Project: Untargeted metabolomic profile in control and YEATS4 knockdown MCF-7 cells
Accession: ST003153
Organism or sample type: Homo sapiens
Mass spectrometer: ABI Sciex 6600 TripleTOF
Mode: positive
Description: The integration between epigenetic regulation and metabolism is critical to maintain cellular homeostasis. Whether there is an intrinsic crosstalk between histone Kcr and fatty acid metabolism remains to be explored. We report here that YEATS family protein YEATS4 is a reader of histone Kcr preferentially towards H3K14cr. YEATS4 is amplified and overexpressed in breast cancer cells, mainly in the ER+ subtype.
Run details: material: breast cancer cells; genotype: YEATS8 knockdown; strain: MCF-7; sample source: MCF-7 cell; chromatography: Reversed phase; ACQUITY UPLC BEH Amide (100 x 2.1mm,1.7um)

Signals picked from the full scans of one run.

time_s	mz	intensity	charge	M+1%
145	510.470	1.6e3	-	-
145	313.166	1.6e3	-	-
146	705.617	9.6e3	1	41
146	462.389	6.0e3	1	30
146	493.311	4.5e3	1	27
146	533.307	3.3e3	-	-
146	475.300	2.3e3	-	-
147	98.978	8.3e3	-	-
147	386.341	5.7e3	1	22
147	192.108	2.9e3	-	-
147	501.346	2.0e3	-	-
147	170.097	6.4e3	-	-
147	386.055	4.9e3	-	-
147	502.410	4.8e3	1	39
147	140.006	2.9e3	-	-
147	387.344	2.0e3	-	-
148	166.078	1.1e4	-	-
148	238.115	4.5e3	-	-
148	110.074	4.1e3	-	-
148	678.590	3.6e3	-	-
148	521.116	2.5e3	-	-
148	282.082	2.3e3	-	-
148	460.371	2.2e3	1	32
149	536.428	2.7e3	-	-
149	174.015	1.5e3	-	-
149	454.405	4.6e3	-	-
149	92.026	3.3e3	-	-
149	309.138	3.3e3	-	-
149	475.340	2.4e3	-	-
149	537.432	1.9e3	-	-
149	182.196	1.7e3	-	-
149	810.569	1.7e3	-	-
149	126.069	1.5e3	-	-
150	135.656	1.0e4	-	-
150	158.048	6.7e3	-	-
150	94.042	5.0e3	-	-
150	529.379	4.3e3	-	-
150	453.360	4.0e3	-	-
150	450.382	2.5e3	-	-
150	449.363	2.3e3	-	-
150	394.321	1.7e3	-	-
151	392.307	7.1e3	1	26
151	328.225	4.1e3	-	-
151	438.380	3.8e3	-	-
151	729.620	3.1e3	-	-
151	538.191	2.9e3	-	-
151	514.299	1.6e3	-	-
151	428.387	1.2e4	1	30
151	739.543	6.8e3	1	66
151	271.125	6.2e3	-	-
151	370.308	5.0e3	-	-
151	458.352	5.0e3	1	27
151	699.571	3.3e3	-	-
151	783.546	2.5e3	-	-
151	770.542	2.4e3	1	37
151	473.316	1.8e3	-	-
152	724.573	1.5e4	-	-
152	530.380	7.7e3	1	35
152	741.559	6.1e3	1	74
152	711.570	4.7e3	1	67
152	528.362	4.4e3	1	25
152	519.136	3.7e3	1	31
152	781.593	2.9e3	-	-
152	713.523	2.2e3	1	62
152	728.552	2.2e3	-	-
152	345.146	2.1e3	-	-
152	444.340	2.0e3	-	-
152	808.613	1.9e3	-	-
152	302.313	1.6e3	-	-
152	686.229	1.6e3	-	-
152	553.292	1.6e3	-	-
152	343.309	7.8e3	-	-
152	430.321	7.3e3	-	-
152	527.113	6.6e3	1	37
152	585.077	5.2e3	1	31
152	754.572	4.8e3	1	61
152	502.342	4.5e3	1	34
152	771.192	4.0e3	1	43
152	533.127	3.9e3	1	29
152	325.030	3.4e3	-	-
152	752.550	2.9e3	1	46
152	695.538	2.8e3	1	33
152	516.361	2.7e3	-	-
152	303.034	2.3e3	-	-
152	220.115	2.1e3	-	-
152	327.022	2.0e3	-	-
152	590.350	1.9e3	-	-
153	317.201	9.7e3	1	14
153	422.356	9.1e3	1	22
153	506.379	9.0e3	1	34
153	494.380	7.0e3	1	26
153	267.068	6.9e3	-	-
153	414.374	6.6e3	1	32
153	319.012	6.5e3	1	16
153	563.094	6.1e3	1	29
153	432.340	6.0e3	1	28
153	420.339	3.7e3	-	-
153	174.155	3.6e3	-	-
153	240.241	3.0e3	-	-
153	566.347	2.7e3	-	-
153	490.421	2.6e3	-	-
153	412.361	2.5e3	-	-
153	376.974	2.2e3	1	28
153	208.054	2.2e3	-	-
153	369.174	2.1e3	-	-
153	511.138	2.1e3	1	46
153	807.673	2.0e3	-	-
153	509.108	1.9e3	-	-
153	406.973	1.8e3	-	-
153	118.089	1.5e3	-	-
154	689.587	1.1e4	1	40
154	123.059	7.5e3	-	-
154	133.053	5.8e3	-	-
154	366.290	4.7e3	-	-
154	210.194	4.2e3	-	-
154	297.149	4.1e3	-	-
154	833.688	3.2e3	1	71
154	678.531	2.2e3	1	64
154	805.657	2.2e3	-	-
154	404.971	2.1e3	-	-
154	687.573	2.0e3	1	65
154	479.254	1.8e3	-	-
154	221.099	1.8e3	-	-
154	504.363	1.7e3	-	-
154	341.001	1.7e3	-	-
154	680.492	1.6e3	-	-
154	358.308	1.6e3	-	-
154	673.554	1.2e4	1	43
154	210.192	5.1e3	-	-
154	314.191	4.0e3	-	-
154	634.507	4.0e3	1	32
154	632.490	3.1e3	1	48
154	627.450	2.6e3	-	-
154	70.030	2.4e3	-	-
154	406.326	1.9e3	-	-
154	656.488	1.7e3	1	60
155	568.362	8.7e3	1	38
155	570.377	5.0e3	1	39
155	96.010	4.5e3	-	-
155	388.240	3.7e3	-	-
155	647.538	3.7e3	1	45
155	250.996	3.6e3	-	-
155	487.125	3.3e3	-	-
155	654.478	3.3e3	1	51
155	661.553	3.2e3	1	45
155	478.349	2.6e3	-	-
155	630.473	2.2e3	1	40
155	394.322	2.0e3	-	-
155	623.110	1.9e3	-	-
155	140.086	1.8e3	-	-
155	717.586	1.6e3	-	-
155	347.011	1.6e3	-	-
155	604.457	1.5e3	-	-
156	257.122	1.2e4	1	12
156	462.388	7.4e3	1	29
156	606.474	6.1e3	1	34
156	628.460	5.5e3	-	-
156	546.377	4.7e3	-	-
156	102.130	3.0e3	-	-
156	602.440	1.8e3	-	-
156	450.388	1.7e3	-	-
156	272.110	1.2e4	-	-
156	448.372	2.5e3	-	-
157	94.042	8.0e3	-	-
157	344.291	4.6e3	1	26
157	274.284	2.6e3	-	-
157	92.027	2.6e3	-	-
157	393.300	2.1e3	-	-
157	120.022	7.6e3	-	-
157	347.020	4.2e3	-	-
157	629.459	3.2e3	-	-
157	196.187	1.7e3	-	-
157	237.203	1.6e3	-	-
158	136.637	9.2e3	-	-
158	626.444	6.5e3	-	-
158	370.308	4.2e3	-	-
158	177.007	2.6e3	-	-
158	210.977	2.5e3	-	-
158	317.060	2.3e3	-	-
158	543.349	1.8e3	-	-
158	647.186	1.7e3	-	-
158	196.989	1.6e3	-	-
159	560.332	4.4e3	-	-
159	456.337	3.3e3	-	-
159	483.064	2.8e3	-	-
159	392.308	2.5e3	-	-
159	342.276	2.1e3	-	-
159	602.320	1.9e3	-	-
159	227.133	9.5e3	-	-
159	86.074	5.1e3	-	-
159	422.356	4.0e3	-	-
159	506.383	2.9e3	-	-
159	620.394	2.7e3	1	59
159	453.334	2.4e3	-	-
159	501.069	2.4e3	-	-
159	1194.138	1.5e3	-	-
160	725.587	7.1e3	1	53
160	723.569	4.6e3	-	-
160	578.440	3.2e3	-	-
160	739.548	3.2e3	1	38
